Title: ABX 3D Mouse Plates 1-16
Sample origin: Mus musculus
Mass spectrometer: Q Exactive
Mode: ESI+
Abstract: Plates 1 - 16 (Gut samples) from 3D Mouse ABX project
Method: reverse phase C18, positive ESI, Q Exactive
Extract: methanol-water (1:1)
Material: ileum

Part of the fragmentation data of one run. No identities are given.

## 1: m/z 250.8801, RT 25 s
MAJOR (> 10 %) at m/z 136.062.
MINOR (≤ 10 %) at m/z 84.045 137.066 232.083 250.881.

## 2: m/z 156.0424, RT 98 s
MAJOR (> 10 %) at m/z 72.937 74.097 90.948 113.964 115.964 130.063 131.974 156.042.
MINOR (≤ 10 %) at m/z 108.958 114.966 132.959 132.978 133.975.

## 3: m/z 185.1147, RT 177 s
MAJOR (> 10 %) at m/z 84.960 86.097 102.971 185.115.
MINOR (≤ 10 %) at m/z 162.007.

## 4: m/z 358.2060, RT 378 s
MAJOR (> 10 %) at m/z 317.179 335.190 353.200.
MINOR (≤ 10 %) at m/z 56.965 336.193.

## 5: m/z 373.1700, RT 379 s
MAJOR (> 10 %) at m/z 330.129 332.144 333.151.
MINOR (≤ 10 %) at m/z 55.935 58.980 72.938 92.947 141.094 165.971 272.825 275.075 282.105 287.072 289.089 303.103 328.112 331.136 350.165.

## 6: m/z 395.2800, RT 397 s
MAJOR (> 10 %) at m/z 395.277.
MINOR (≤ 10 %) at m/z 135.940 199.116 226.006 382.454.

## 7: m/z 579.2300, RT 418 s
MAJOR (> 10 %) at m/z 188.925 212.949 239.937 256.939 283.962 294.954 312.963.
MINOR (≤ 10 %) at m/z 71.086 155.012 178.820 187.917 197.925 227.937 260.921 408.068 491.518 508.098 574.947.

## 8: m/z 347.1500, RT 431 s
MAJOR (> 10 %) at m/z 55.935 90.948 155.987 165.971 183.982 288.116 304.112 306.128 307.134.
MINOR (≤ 10 %) at m/z 108.958 113.977 151.977 179.987 187.005 237.272 249.058 256.091 264.082.

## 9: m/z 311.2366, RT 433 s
MAJOR (> 10 %) at m/z 69.070 81.070 83.086 95.086 121.101 159.081 293.227 311.235.
MINOR (≤ 10 %) at m/z 55.055 67.055 93.070 97.101 135.117 209.133 211.149 213.165 227.180 237.165.

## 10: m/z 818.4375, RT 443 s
MAJOR (> 10 %) at m/z 62.982 88.998 325.212 326.217 428.162 818.438.
MINOR (≤ 10 %) at m/z 86.097 162.907 165.931.

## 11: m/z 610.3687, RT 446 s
MAJOR (> 10 %) at m/z 55.935 72.938 79.054 90.948 113.976 151.977 165.971 183.982 264.082 284.122 303.105 326.096 328.113 330.129 332.144 333.150.
MINOR (≤ 10 %) at m/z 255.065 282.109.

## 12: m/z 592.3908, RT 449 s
MAJOR (> 10 %) at m/z 55.935 71.930 72.938 90.948 108.959 113.977 128.964 129.972 131.987 142.008 147.983 151.977 185.998 201.993 282.128 301.145 314.119 319.157.

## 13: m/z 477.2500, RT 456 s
MAJOR (> 10 %) at m/z 146.974 164.985 221.011 329.178 347.190 403.215 404.218.
MINOR (≤ 10 %) at m/z 116.963 191.000 203.000 309.150 313.273 327.163 385.199 403.166.

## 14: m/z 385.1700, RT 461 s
MAJOR (> 10 %) at m/z 131.001 140.985 143.001 155.000 167.001 169.016 170.995 174.990 185.011 186.990 189.006 197.011 203.021 209.011 211.027 215.020 223.027 385.168.

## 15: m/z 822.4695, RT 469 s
MAJOR (> 10 %) at m/z 88.998 327.228 430.177 822.470.
MINOR (≤ 10 %) at m/z 62.982 325.212 328.231 431.179 448.189 454.178.

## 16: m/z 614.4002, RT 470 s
MAJOR (> 10 %) at m/z 55.935 275.073 277.089 278.097 332.143 334.159 335.163.
MINOR (≤ 10 %) at m/z 72.938 90.948 129.971 151.977 165.972 183.982 255.068 289.088 291.105 295.100 330.128.

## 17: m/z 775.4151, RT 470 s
MAJOR (> 10 %) at m/z 333.172 419.120 420.125 437.129.
MINOR (≤ 10 %) at m/z 57.937 73.917 176.917 184.073 232.244 239.059 253.090 335.191 362.714 470.908 495.730 644.536 647.736 709.633.

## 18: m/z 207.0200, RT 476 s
MAJOR (> 10 %) at m/z 115.964 133.975 184.002.
MINOR (≤ 10 %) at m/z 116.972 156.991 165.991.

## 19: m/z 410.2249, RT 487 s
MAJOR (> 10 %) at m/z 55.935 72.938 90.948 108.958 113.000 113.964 129.971 131.974 131.987 151.976 169.027 252.082 335.169 336.174 364.192.
MINOR (≤ 10 %) at m/z 73.945 185.998 242.061.

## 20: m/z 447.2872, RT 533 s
MAJOR (> 10 %) at m/z 86.097 184.074 187.037 447.288.
MINOR (≤ 10 %) at m/z 125.000.

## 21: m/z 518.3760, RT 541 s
MAJOR (> 10 %) at m/z 305.132 361.193 417.254 473.319.
MINOR (≤ 10 %) at m/z 56.974 66.055 79.048 106.874 112.013 249.067 348.390 362.196.

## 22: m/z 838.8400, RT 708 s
MAJOR (> 10 %) at m/z 90.977 158.964 226.952 362.927 430.913.
MINOR (≤ 10 %) at m/z 294.939.

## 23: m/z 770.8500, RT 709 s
MAJOR (> 10 %) at m/z 90.977 158.964 226.952 362.927.
MINOR (≤ 10 %) at m/z 294.939 430.915.

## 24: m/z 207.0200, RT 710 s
MAJOR (> 10 %) at m/z 115.964 133.975 184.002.
MINOR (≤ 10 %) at m/z 116.972 156.991 165.991.

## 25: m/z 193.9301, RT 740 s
MAJOR (> 10 %) at m/z 58.066 135.044 170.915 170.973 188.925 193.930.
MINOR (≤ 10 %) at m/z 82.933 111.968 113.964 135.965 141.971 142.979 148.977 164.984.
